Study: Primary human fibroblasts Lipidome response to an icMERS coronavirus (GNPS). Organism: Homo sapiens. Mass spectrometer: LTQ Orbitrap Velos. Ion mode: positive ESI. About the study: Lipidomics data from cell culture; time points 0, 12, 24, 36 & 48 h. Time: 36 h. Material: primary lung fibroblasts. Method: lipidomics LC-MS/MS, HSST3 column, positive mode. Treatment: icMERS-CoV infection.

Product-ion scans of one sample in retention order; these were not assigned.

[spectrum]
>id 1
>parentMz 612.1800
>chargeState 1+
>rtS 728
ProductMz	RelativeIntensity
357.101	100
355.105	56
356.130	40
579.104	12
595.328	10
373.140	7
283.047	5
594.392	5
221.107	5

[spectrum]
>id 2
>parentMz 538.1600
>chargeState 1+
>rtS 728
ProductMz	RelativeIntensity
301.058	100
299.061	80
149.044	73
417.033	71
283.047	53
281.050	48
300.061	40
346.973	26
167.055	24
361.024	21

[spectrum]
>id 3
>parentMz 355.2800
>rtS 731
ProductMz	RelativeIntensity
337.288	100
309.328	65
267.230	19
249.205	19
319.338	18
291.304	14
151.074	10
233.165	8
295.198	8
171.197	7

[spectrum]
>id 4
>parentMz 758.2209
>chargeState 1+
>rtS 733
ProductMz	RelativeIntensity
299.061	100
359.027	77
149.044	57
281.050	55
415.035	48
355.068	42
221.083	39
341.016	34
225.042	33
239.094	21

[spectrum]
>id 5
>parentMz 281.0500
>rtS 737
ProductMz	RelativeIntensity
263.158	100
245.249	20
221.142	10
235.218	10
123.143	8
249.111	6
206.158	6
193.226	6
207.132	6
223.147	5

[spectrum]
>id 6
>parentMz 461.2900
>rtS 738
ProductMz	RelativeIntensity
443.359	100
444.217	32
417.306	23
401.349	18
329.257	15
452.354	14
387.192	13
416.440	11
403.349	11
415.448	9

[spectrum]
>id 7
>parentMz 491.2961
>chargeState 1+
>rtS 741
ProductMz	RelativeIntensity
473.380	100
491.292	68
474.392	25
455.367	22
431.334	19
433.415	14
403.184	12
475.121	11
429.439	11
401.211	10

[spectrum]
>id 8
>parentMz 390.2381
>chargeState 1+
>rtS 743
ProductMz	RelativeIntensity
306.188	100
307.165	19
362.233	6

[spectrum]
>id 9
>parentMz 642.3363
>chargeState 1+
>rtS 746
ProductMz	RelativeIntensity
584.335	100
140.046	37
427.298	24
625.427	22
582.571	21
607.508	13
634.445	12
624.506	12
198.076	10
579.532	9

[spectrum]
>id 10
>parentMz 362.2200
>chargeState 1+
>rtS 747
ProductMz	RelativeIntensity
345.182	100
344.142	41
157.157	13
303.076	10
302.208	10
232.141	9
327.225	8
299.142	7
316.915	7
99.109	7

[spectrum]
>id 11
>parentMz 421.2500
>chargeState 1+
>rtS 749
ProductMz	RelativeIntensity
403.287	100
361.264	21
404.311	12
155.138	11
377.399	10
385.326	10
321.190	7
333.225	7
347.257	5
239.197	5

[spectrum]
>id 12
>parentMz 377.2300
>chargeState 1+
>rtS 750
ProductMz	RelativeIntensity
359.286	100
289.298	30
360.293	17
317.265	15
341.358	13
342.291	13
297.335	10
271.239	9
318.929	8
261.163	8

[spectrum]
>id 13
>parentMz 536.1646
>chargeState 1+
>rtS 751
ProductMz	RelativeIntensity
299.061	100
281.050	57
149.044	49
415.035	44
344.975	19
359.027	17
167.055	15
221.083	11
223.063	9
341.017	7

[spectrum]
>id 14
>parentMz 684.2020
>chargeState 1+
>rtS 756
ProductMz	RelativeIntensity
359.027	100
341.017	50
149.044	48
225.042	39
285.009	36
221.083	33
355.069	30
299.061	23
239.094	22
167.055	12

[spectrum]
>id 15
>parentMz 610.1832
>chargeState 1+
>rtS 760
ProductMz	RelativeIntensity
355.069	100
285.009	27
221.083	24
299.061	21
239.094	17
149.044	16
281.050	12
400.983	11
415.035	10
418.994	7

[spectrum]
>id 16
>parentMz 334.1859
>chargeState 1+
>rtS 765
ProductMz	RelativeIntensity
317.170	100
316.287	60
171.186	20
101.109	19
149.107	17
99.072	13
113.056	13
115.151	12
169.129	12
271.138	12

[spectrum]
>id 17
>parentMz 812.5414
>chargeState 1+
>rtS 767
ProductMz	RelativeIntensity
627.639	100
725.676	38
605.670	29
207.946	28
714.678	13
812.533	8
794.707	7
795.586	4

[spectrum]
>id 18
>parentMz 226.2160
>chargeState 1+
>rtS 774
ProductMz	RelativeIntensity
167.128	100
208.178	71
166.121	51
209.138	29
150.091	26
141.128	17
100.048	14
122.113	10
168.165	10
155.167	10

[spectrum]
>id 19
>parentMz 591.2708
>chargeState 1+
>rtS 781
ProductMz	RelativeIntensity
573.449	100
531.341	86
574.600	47
533.239	36
461.381	24
506.260	23
503.427	19
556.361	18
555.419	17
264.977	14

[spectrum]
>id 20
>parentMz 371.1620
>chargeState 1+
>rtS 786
ProductMz	RelativeIntensity
268.194	100
259.125	37
353.275	35
355.042	22
268.875	9
129.039	9
241.222	8
147.083	8
311.266	7
354.302	6

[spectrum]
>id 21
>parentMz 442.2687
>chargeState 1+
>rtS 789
ProductMz	RelativeIntensity
425.392	100
424.507	97
140.089	59
357.280	55
384.306	30
407.334	22
382.227	19
433.768	17
379.258	16
323.300	15

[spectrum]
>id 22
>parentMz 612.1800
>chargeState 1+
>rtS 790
ProductMz	RelativeIntensity
357.066	100
355.068	65
356.069	38
221.083	28
285.008	25
149.044	21
299.061	21
287.005	20
239.094	19
301.058	15

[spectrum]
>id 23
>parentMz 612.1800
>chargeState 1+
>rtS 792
ProductMz	RelativeIntensity
357.061	100
355.042	58
356.076	43
595.413	11
579.303	8
281.045	6
474.402	5
373.175	5
604.061	4
221.029	4

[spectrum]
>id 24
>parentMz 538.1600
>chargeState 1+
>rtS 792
ProductMz	RelativeIntensity
301.058	100
149.044	90
299.061	81
283.047	57
281.050	50
346.973	44
300.061	36
167.055	30
417.033	29
151.041	24

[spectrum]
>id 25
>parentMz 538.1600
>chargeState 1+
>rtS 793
ProductMz	RelativeIntensity
521.202	100
505.125	35
520.582	13
283.044	11
281.009	9
282.092	5

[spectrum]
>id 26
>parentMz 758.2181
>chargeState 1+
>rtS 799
ProductMz	RelativeIntensity
299.061	100
359.028	65
149.044	62
281.050	59
415.035	47
355.069	42
341.017	30
225.042	30
221.084	29
239.094	22

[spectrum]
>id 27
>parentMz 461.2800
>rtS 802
ProductMz	RelativeIntensity
443.408	100
444.353	38
401.332	26
405.267	16
417.259	14
385.317	13
387.382	13
416.468	10
269.234	8
329.338	7

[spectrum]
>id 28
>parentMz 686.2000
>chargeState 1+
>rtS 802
ProductMz	RelativeIntensity
361.025	100
359.027	90
149.044	54
357.066	53
360.027	52
343.015	47
355.068	43
341.016	40
221.083	40
225.042	39

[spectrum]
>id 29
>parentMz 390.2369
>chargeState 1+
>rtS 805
ProductMz	RelativeIntensity
306.247	100
307.194	18
362.294	5

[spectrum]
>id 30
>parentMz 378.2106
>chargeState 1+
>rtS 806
ProductMz	RelativeIntensity
360.301	100
361.194	45
113.127	17
248.123	14
343.238	13
342.220	11
315.240	11
111.082	11
318.272	11
115.126	8

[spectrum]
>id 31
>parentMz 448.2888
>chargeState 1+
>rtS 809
ProductMz	RelativeIntensity
390.303	100
432.234	64
430.362	62
431.375	42
413.230	17
385.382	13
388.437	12
440.109	12
403.349	10
357.231	10

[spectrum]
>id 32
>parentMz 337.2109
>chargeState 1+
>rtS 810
ProductMz	RelativeIntensity
319.238	100
301.308	14
249.123	11
151.110	9
291.275	8
279.197	8
277.263	7
320.122	7
235.215	6
207.168	5

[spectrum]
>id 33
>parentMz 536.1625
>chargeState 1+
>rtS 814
ProductMz	RelativeIntensity
299.061	100
281.050	58
149.044	51
415.035	37
344.975	25
167.055	16
359.027	15
223.063	10
221.083	10
341.017	8

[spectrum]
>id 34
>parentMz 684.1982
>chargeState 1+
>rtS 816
ProductMz	RelativeIntensity
359.027	100
355.069	59
341.017	48
429.087	35
221.083	31
225.042	28
149.044	24
285.009	21
239.094	19
299.061	19

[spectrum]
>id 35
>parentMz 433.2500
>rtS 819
ProductMz	RelativeIntensity
320.976	100
323.069	67
415.319	66
416.370	37
373.267	15
345.240	13
210.966	13
319.086	13
208.986	10
397.387	7

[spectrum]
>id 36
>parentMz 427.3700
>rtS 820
ProductMz	RelativeIntensity
269.215	100
315.290	63
409.240	41
287.208	35
185.110	33
410.290	27
297.162	19
129.074	11
367.267	11
203.131	7

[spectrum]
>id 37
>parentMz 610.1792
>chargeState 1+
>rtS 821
ProductMz	RelativeIntensity
355.069	100
285.009	26
221.084	25
299.061	21
239.094	17
149.044	16
281.051	12
400.984	11
415.035	10
418.994	8

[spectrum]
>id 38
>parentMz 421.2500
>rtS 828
ProductMz	RelativeIntensity
155.010	100
321.143	69
376.259	56
109.100	21
133.086	18
403.317	16
379.210	14
146.982	13
123.081	13
151.146	12

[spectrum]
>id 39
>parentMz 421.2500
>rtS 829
ProductMz	RelativeIntensity
403.393	100
155.086	26
376.381	21
361.314	21
404.411	15
413.121	15
363.357	12
359.399	12
239.253	10
301.245	8

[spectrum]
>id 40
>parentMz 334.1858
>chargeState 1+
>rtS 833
ProductMz	RelativeIntensity
317.280	100
316.245	75
257.250	28
123.069	26
99.131	24
299.247	21
169.082	21
306.354	20
167.047	19
157.174	18

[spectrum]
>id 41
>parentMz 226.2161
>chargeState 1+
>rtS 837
ProductMz	RelativeIntensity
167.110	100
208.157	73
166.159	43
100.106	24
209.154	23
150.118	22
141.188	16
168.203	12
190.192	10
207.241	8

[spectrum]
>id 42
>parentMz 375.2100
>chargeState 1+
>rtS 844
ProductMz	RelativeIntensity
152.994	100
358.225	64
270.243	59
109.101	58
173.130	52
95.085	50
357.257	46
106.891	43
227.026	42
100.934	38

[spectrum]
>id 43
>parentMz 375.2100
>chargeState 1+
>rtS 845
ProductMz	RelativeIntensity
357.351	100
358.222	27
314.954	9
263.057	7
317.142	7
311.303	6
339.311	6
301.197	5
347.432	5
303.032	5

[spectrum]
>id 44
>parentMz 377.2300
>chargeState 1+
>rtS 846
ProductMz	RelativeIntensity
359.246	100
341.347	29
317.105	26
360.190	21
247.152	11
319.242	11
302.030	9
333.305	9
331.378	8
195.124	8

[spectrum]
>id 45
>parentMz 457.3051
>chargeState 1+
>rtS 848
ProductMz	RelativeIntensity
399.272	100
439.224	54
397.182	17
440.302	10
253.321	7
327.108	7
313.369	7
421.177	5
411.368	5
195.115	5

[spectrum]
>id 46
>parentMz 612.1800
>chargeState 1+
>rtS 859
ProductMz	RelativeIntensity
357.066	100
355.069	68
356.069	43
221.084	30
285.009	24
149.044	23
287.006	19
299.061	18
301.058	17
239.094	17

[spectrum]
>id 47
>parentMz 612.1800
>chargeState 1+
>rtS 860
ProductMz	RelativeIntensity
357.061	100
355.065	54
356.064	34
579.202	10
373.258	8
604.126	6
595.315	6
594.468	5
221.109	5
281.126	4

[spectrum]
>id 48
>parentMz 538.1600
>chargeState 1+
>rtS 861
ProductMz	RelativeIntensity
301.058	100
149.044	100
299.061	93
283.047	59
346.973	49
281.050	47
300.061	40
417.033	39
167.055	28
151.041	26

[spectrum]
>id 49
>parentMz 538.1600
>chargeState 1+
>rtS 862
ProductMz	RelativeIntensity
521.216	100
505.170	33
283.046	11
520.439	10
281.040	6

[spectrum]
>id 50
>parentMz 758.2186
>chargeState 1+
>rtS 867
ProductMz	RelativeIntensity
299.061	100
359.027	69
149.044	55
281.050	54
415.035	48
355.069	39
221.083	37
341.016	36
225.042	26
184.073	24

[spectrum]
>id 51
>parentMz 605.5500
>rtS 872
ProductMz	RelativeIntensity
587.493	100
588.433	70
265.286	66
545.352	35
531.578	30
561.105	28
247.235	21
547.462	20
267.298	18
475.292	18

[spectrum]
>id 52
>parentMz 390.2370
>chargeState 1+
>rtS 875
ProductMz	RelativeIntensity
306.207	100
307.172	17
362.304	6

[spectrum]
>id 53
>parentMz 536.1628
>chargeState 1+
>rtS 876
ProductMz	RelativeIntensity
299.061	100
281.050	57
149.044	50
415.035	38
344.975	23
359.027	15
167.055	15
221.083	9
223.063	9
341.017	7

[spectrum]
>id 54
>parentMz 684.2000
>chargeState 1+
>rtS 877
ProductMz	RelativeIntensity
359.027	100
341.017	47
149.044	44
225.042	39
285.009	38
221.083	32
355.068	29
299.061	26
239.094	22
400.984	13

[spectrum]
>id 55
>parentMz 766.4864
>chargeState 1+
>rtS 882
ProductMz	RelativeIntensity
103.039	100
277.215	21
133.085	19
233.189	17
291.231	11
121.064	10
165.090	10
247.204	9
147.080	9
147.064	7

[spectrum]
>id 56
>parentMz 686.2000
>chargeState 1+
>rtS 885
ProductMz	RelativeIntensity
361.025	100
359.027	86
357.066	56
355.068	52
360.028	48
149.044	44
343.014	44
225.042	42
221.083	39
239.094	36

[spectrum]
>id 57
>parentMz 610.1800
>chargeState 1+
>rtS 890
ProductMz	RelativeIntensity
355.068	100
285.009	28
221.083	25
299.061	22
149.044	16
239.094	16
281.050	12
400.983	11
415.035	10
418.994	8

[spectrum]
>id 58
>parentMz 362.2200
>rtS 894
ProductMz	RelativeIntensity
116.053	100
99.044	41
97.064	33
113.060	26
115.075	25
131.070	23
142.969	17
203.840	15
183.137	14
286.250	13

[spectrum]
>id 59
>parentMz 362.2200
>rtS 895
ProductMz	RelativeIntensity
345.181	100
344.201	52
327.271	15
99.080	11
232.209	11
157.104	11
285.263	8
123.163	8
317.319	8
215.125	6

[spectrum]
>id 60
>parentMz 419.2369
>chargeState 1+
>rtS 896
ProductMz	RelativeIntensity
401.321	100
275.114	51
293.158	23
359.071	22
127.132	21
361.243	16
387.318	10
123.082	8
384.382	8
249.073	7
